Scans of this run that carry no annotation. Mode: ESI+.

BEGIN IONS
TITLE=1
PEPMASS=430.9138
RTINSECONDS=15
90.9758 641
143.0810 37
158.9633 415
160.9994 73
186.9146 54
210.0766 58
217.1024 57
220.0722 40
226.9513 222
232.0630 500
248.0373 90
254.0434 999
262.9641 75
268.8996 37
275.0631 38
286.0914 40
316.0150 534
429.1563 53
END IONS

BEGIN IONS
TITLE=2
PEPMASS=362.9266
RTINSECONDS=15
144.9925 80
156.0423 37
210.0798 980
212.0754 67
232.0613 999
248.0311 127
254.0430 256
270.0189 39
316.0156 39
END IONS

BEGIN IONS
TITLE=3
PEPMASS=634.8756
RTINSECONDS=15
220.0699 66
232.0611 999
248.0348 622
250.0351 80
254.0434 723
270.0177 523
272.0158 82
285.9886 83
479.0789 124
485.0970 422
501.0735 160
503.0690 51
517.0510 35
537.0403 43
543.0594 65
561.0303 52
END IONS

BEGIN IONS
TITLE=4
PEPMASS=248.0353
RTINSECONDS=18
84.9608 174
93.0501 80
100.0769 140
121.0847 71
123.0119 245
126.0913 201
130.0855 63
131.9512 63
136.0046 115
150.0873 76
152.1094 63
155.0887 62
160.9595 171
166.0538 129
204.0014 792
210.0795 999
218.0185 92
222.0102 115
END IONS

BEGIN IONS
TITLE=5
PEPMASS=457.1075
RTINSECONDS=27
86.0958 48
136.0566 40
232.0606 185
234.0584 65
248.0350 999
250.0306 174
END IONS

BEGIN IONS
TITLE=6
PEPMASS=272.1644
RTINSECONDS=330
100.0799 69
120.0448 82
144.0436 97
146.0607 154
159.0676 333
162.0567 240
170.0602 50
172.0769 269
174.0551 149
184.0763 525
185.0839 248
198.0903 864
212.1032 131
214.1256 73
226.1214 63
240.1376 76
256.2658 60
272.1650 999
END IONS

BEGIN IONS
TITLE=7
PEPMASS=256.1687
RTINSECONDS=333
98.0929 90
159.0692 670
172.0766 370
175.0624 284
184.0764 455
199.0999 311
256.1705 999
END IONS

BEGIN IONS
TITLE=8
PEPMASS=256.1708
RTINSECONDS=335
93.0591 92
135.0798 88
159.0676 999
172.0758 548
184.0759 642
199.0980 142
209.0702 110
243.0626 137
256.1697 932
END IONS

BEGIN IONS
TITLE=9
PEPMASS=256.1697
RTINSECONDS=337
130.0664 49
159.0686 999
168.0791 61
172.0757 365
184.0762 349
210.0759 77
226.0894 30
243.0606 40
256.1699 724
END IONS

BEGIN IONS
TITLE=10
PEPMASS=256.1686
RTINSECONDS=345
130.0626 70
146.0627 75
159.0677 999
160.0720 48
168.0811 67
172.0755 606
175.0636 386
184.0752 510
186.0552 734
200.0695 90
202.0848 75
256.1700 817
END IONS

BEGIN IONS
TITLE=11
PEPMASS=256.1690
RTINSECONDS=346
146.0607 102
159.0682 909
160.0761 45
172.0762 325
174.0545 102
175.0617 391
184.0752 324
186.0553 999
188.0701 152
189.0804 35
201.0756 61
256.1699 260
END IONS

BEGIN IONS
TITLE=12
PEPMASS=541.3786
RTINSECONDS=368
270.1845 999
271.1887 241
272.2001 888
273.2042 133
END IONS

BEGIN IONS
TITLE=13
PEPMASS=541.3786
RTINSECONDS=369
270.1850 879
271.1880 205
272.2007 999
273.2040 150
END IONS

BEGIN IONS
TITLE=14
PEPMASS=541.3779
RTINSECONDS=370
270.1852 939
271.1886 203
272.2009 999
273.2045 164
END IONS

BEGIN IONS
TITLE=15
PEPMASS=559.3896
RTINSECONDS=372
270.1845 708
271.1901 225
272.2003 807
288.1951 999
289.1992 254
292.1680 411
294.1811 179
END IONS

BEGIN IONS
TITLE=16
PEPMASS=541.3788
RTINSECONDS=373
270.1847 588
272.2006 999
273.2048 101
END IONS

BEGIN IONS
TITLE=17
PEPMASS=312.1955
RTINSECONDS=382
81.0675 40
131.0679 43
144.0438 92
158.0610 230
172.0755 74
175.0623 195
183.0675 165
184.0753 999
185.0819 682
188.0695 79
196.0782 102
199.0966 100
200.1067 55
210.0916 54
224.1065 36
238.1208 54
312.1942 436
END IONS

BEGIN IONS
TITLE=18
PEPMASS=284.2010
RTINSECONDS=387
69.0688 59
144.0470 113
159.0682 397
168.0798 55
172.0766 382
175.0636 387
184.0753 533
186.0539 239
198.0918 188
212.1096 65
284.2025 999
END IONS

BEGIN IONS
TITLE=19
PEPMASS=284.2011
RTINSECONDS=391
88.0865 20
146.0602 42
159.0682 184
172.0756 175
175.0630 118
184.0743 282
188.0731 37
198.0892 69
199.0996 64
200.1077 28
226.1240 19
243.1338 17
284.2013 999
END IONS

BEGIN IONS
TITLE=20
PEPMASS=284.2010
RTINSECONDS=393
109.0627 14
159.0672 249
168.0796 28
172.0760 217
174.0564 53
175.0646 62
184.0770 428
185.0833 249
186.0913 107
198.0903 86
202.0902 23
284.2017 999
END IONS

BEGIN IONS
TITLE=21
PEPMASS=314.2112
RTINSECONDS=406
91.0543 13
120.0442 20
130.0633 23
144.0436 42
146.0612 49
159.0675 183
172.0763 78
175.0614 99
183.0671 42
184.0747 200
188.0700 34
198.0908 280
202.0861 16
212.1064 38
240.1388 73
268.1644 17
296.2039 20
314.2106 999
END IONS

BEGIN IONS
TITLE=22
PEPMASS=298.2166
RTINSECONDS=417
146.0627 16
159.0665 177
168.0806 26
172.0748 136
173.0798 23
184.0748 203
198.0922 27
228.1385 20
298.2157 999
END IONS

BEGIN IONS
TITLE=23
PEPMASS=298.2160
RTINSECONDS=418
159.0683 183
172.0756 127
184.0759 230
187.0937 7
198.0914 18
214.1224 7
298.2162 999
END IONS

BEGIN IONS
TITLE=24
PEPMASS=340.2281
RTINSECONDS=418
96.0932 30
113.0543 38
120.0023 30
132.0434 55
159.0682 141
172.0756 245
174.0547 79
184.0755 205
186.0569 117
196.0754 166
198.0923 174
210.0888 66
214.0865 96
238.1212 172
252.1384 114
280.1622 35
322.2147 68
340.2277 999
END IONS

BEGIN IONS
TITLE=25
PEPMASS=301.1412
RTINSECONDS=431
122.0165 122
131.9764 122
159.0702 999
164.9329 316
172.0757 680
175.0656 257
186.0552 282
189.1656 166
299.2217 545
END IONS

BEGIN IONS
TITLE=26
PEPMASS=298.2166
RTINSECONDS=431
159.0681 134
172.0765 113
184.0763 235
186.0882 109
265.0235 28
298.2160 999
END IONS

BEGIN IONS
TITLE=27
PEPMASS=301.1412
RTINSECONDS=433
77.0380 168
159.0688 999
172.0747 558
175.0624 257
185.0822 159
200.0706 178
END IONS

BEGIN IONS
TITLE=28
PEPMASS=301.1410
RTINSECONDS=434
101.0876 129
144.0488 191
159.0690 999
172.0774 569
185.0853 142
186.0863 213
299.2221 168
END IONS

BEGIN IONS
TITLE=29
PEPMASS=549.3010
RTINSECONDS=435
104.9914 44
233.1144 130
379.1703 999
549.3011 150
END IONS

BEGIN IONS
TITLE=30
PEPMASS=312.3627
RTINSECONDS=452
60.0835 41
159.0702 45
175.0634 126
186.0537 36
225.1448 39
312.3634 999
END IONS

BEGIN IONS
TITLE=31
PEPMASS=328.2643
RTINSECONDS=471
64.9756 23
93.0696 15
121.0623 26
145.1028 21
159.0706 79
172.0744 25
185.0800 41
250.0163 17
326.2475 55
328.2642 999
END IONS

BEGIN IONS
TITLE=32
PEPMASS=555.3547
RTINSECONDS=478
90.9749 39
169.0460 105
175.0362 26
179.0684 27
211.1301 92
239.1613 88
357.1915 83
409.2923 171
555.3480 999
END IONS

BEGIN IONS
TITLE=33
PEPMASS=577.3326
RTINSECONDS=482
135.0028 185
150.1105 75
208.0908 61
233.1103 113
261.1455 50
303.9359 61
331.1212 52
379.1720 999
407.2042 521
575.4069 119
577.3345 262
END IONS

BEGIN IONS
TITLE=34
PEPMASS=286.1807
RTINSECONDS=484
100.0787 119
132.9897 82
158.0575 75
175.0637 545
200.0672 102
284.3326 182
286.1830 999
END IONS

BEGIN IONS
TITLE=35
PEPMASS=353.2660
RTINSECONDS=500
90.9769 453
140.0951 208
159.0683 342
172.0762 999
END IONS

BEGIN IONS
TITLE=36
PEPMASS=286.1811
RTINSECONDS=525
123.0920 66
175.0621 619
186.0538 430
188.0701 227
284.3287 137
286.1816 999
END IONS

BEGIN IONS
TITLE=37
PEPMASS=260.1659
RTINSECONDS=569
99.0806 28
147.0795 65
175.0619 614
188.0722 69
260.1639 999
END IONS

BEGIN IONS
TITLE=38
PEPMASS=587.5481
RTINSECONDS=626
123.0396 14
135.0026 41
167.0091 11
184.8893 13
200.9500 18
209.0808 14
226.9550 13
240.9632 9
250.1198 8
257.0238 9
313.1979 10
351.2988 8
488.4128 11
545.3935 11
557.3299 10
585.4666 29
585.8555 13
587.5449 999
END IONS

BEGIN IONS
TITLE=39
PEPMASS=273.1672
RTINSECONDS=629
100.0738 67
122.0708 62
159.0748 56
174.0961 55
190.1236 61
231.1284 87
273.1675 999
END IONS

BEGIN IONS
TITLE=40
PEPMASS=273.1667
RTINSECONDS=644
88.0772 143
121.1054 66
159.0684 130
172.0750 91
175.0616 55
214.0971 46
230.1413 166
256.2625 168
273.1675 999
END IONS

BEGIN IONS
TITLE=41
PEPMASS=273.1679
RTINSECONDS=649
88.0767 55
100.0733 91
124.0975 69
159.0681 113
219.1726 64
230.2470 64
273.1661 999
END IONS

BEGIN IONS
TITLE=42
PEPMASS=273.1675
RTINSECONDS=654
88.0809 70
100.0742 142
159.0683 64
217.1644 60
230.1366 52
254.2504 83
273.1668 999
END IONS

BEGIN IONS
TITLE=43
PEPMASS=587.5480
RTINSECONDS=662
98.0990 13
135.0032 13
158.9616 21
177.1126 10
193.1178 12
203.0882 13
209.0777 11
232.9093 9
301.0463 11
317.0057 14
382.0628 11
485.2805 10
521.3754 20
532.3268 13
554.6026 13
585.4019 16
585.6227 13
587.5468 999
END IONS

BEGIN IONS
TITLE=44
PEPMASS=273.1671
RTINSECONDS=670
100.0772 144
120.9953 94
148.0866 83
159.0660 180
215.0846 52
230.1361 86
233.1096 57
257.2686 102
273.1659 999
END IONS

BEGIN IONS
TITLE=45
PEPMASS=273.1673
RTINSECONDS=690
106.0854 146
150.0664 122
175.0651 47
197.1488 51
230.1385 127
254.2469 92
273.1672 999
END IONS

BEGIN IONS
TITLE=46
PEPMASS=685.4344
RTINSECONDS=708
123.0405 13
158.9624 17
200.9509 17
313.1772 12
349.3001 10
411.2367 9
537.3934 19
553.3922 15
618.5213 16
640.7273 13
652.3834 10
665.4528 10
683.5424 39
685.4302 999
END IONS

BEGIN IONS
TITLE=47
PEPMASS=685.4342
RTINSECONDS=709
135.0017 8
226.9510 6
313.1797 7
537.3969 22
553.3866 9
617.5189 8
663.0944 5
675.3116 5
683.5366 13
685.4291 999
END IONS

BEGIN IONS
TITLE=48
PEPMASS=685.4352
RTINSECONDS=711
537.3939 7
685.4296 999
END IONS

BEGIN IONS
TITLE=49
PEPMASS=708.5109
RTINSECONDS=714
439.2065 106
495.2676 695
551.3296 861
552.3356 285
607.3926 999
608.3953 502
663.4543 978
664.4590 433
708.5172 42
END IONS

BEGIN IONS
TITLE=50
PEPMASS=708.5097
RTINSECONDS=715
200.9543 41
439.2053 158
495.2682 722
496.2722 194
551.3304 850
552.3348 335
607.3937 999
663.4558 850
664.4602 467
665.4647 101
708.5156 46
END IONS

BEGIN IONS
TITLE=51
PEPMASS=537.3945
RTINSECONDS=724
64.9773 27
131.0060 8
158.9655 25
200.9510 242
226.9482 20
256.2567 17
282.2740 40
311.2863 9
336.9215 21
497.2779 25
521.2783 10
535.4672 11
537.3912 999
END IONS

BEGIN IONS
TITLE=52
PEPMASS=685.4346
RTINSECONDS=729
158.9699 20
200.9505 12
218.9197 14
226.9520 29
237.0944 8
244.9798 14
301.2219 11
336.9280 17
378.9132 11
576.8484 11
619.5404 16
649.4089 10
674.3810 11
685.4362 999
END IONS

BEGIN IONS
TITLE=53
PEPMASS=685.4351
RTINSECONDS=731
135.0023 27
162.0516 18
200.9543 27
226.9497 41
285.0072 21
329.1969 10
342.2110 11
342.9922 11
404.9062 11
422.9501 15
430.0865 11
534.8456 11
581.8168 11
591.8660 11
644.4044 13
647.9338 15
666.7910 13
685.4323 999
END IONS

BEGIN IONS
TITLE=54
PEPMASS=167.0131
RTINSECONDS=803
84.9594 999
86.9628 45
106.0035 176
124.0851 202
END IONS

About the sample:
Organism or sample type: Pseudomonas aeruginosa
Instrument: impact HD
Preparation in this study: Static 48 h culture at 37 C in SCFM2; extracted with ethyl acetate:methanol, resuspended in methanol; Kinetex C18 UPLC, 9 min water-acetonitrile gradient, Bruker maXis II qTOF, positive ESI data-dependent MS/MS.
Medium: dialyzed bovine submaxillary mucin SCFM2 artificial sputum medium
Strain: PAO1
Origin: laboratory strain
Time: 48 h
Extract: ethyl acetate:methanol 1:1
Study: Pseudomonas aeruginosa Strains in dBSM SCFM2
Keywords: strains, artificial sputum medium, workflow example
